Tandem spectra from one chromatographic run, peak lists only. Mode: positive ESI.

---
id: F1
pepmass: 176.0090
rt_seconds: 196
MZ: [77.000,86.003,86.993,87.997,95.010,104.012,116.004,117.000,125.010,146.008]
rel: [17,41,14,9,100,40,20,11,29,14]

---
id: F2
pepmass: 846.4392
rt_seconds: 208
MZ: [107.087,119.086,120.087,129.057,135.079,136.086,174.136,390.197,415.070,415.215]
rel: [14,100,7,14,42,17,9,9,11,55]

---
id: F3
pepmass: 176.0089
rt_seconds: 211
MZ: [76.999,86.005,86.993,95.010,96.006,104.015,106.017,116.006,125.012,146.007]
rel: [9,47,14,100,10,35,9,45,11,7]

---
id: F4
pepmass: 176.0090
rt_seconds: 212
MZ: [76.997,86.004,86.994,95.010,96.002,104.014,106.994,116.004,125.014,146.009]
rel: [10,44,9,100,8,20,4,15,5,5]

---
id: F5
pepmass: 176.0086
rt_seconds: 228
MZ: [76.998,86.006,86.970,86.993,95.009,96.000,104.015,116.006,116.998,120.102]
rel: [7,10,5,4,100,6,28,13,6,5]

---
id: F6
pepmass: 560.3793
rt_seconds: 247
MZ: [87.042,103.039,121.066,131.071,147.076,175.096,247.208,291.230,417.214,560.388]
rel: [35,100,65,47,29,31,61,85,89,65]

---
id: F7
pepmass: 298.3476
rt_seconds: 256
MZ: [80.106,101.938,141.161,148.956,244.941,258.282,298.345]
rel: [6,9,6,5,32,11,100]

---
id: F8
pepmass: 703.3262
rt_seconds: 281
MZ: [193.049,194.054,247.097,249.112,250.117,285.111,297.112,351.159,353.174,363.158]
rel: [100,10,4,49,6,6,11,7,5,6]

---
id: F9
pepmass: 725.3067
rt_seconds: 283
MZ: [269.079,270.079,271.080,313.297,320.101,373.141,374.147,375.161,621.237,725.311]
rel: [11,5,4,4,5,34,7,24,13,100]

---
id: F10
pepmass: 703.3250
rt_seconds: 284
MZ: [163.039,193.050,194.053,195.055,247.094,249.114,297.110,351.165,353.174,363.156]
rel: [4,100,10,3,3,26,6,5,2,5]

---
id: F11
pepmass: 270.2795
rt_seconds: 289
MZ: [104.049,270.279]
rel: [9,100]

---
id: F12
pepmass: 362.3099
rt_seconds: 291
MZ: [79.021,88.074,152.954,193.880,270.887,284.255,284.296,285.299,288.894,298.883]
rel: [23,2,3,2,4,5,100,13,2,2]

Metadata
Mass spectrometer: Maxis II HD Bruker q-TOF
Material: 5-[(E)-3-hydroxy-3-methylbut-1-enyl]-2-methylcyclohex-5-ene-1,2,4-triol
Run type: standard
Project: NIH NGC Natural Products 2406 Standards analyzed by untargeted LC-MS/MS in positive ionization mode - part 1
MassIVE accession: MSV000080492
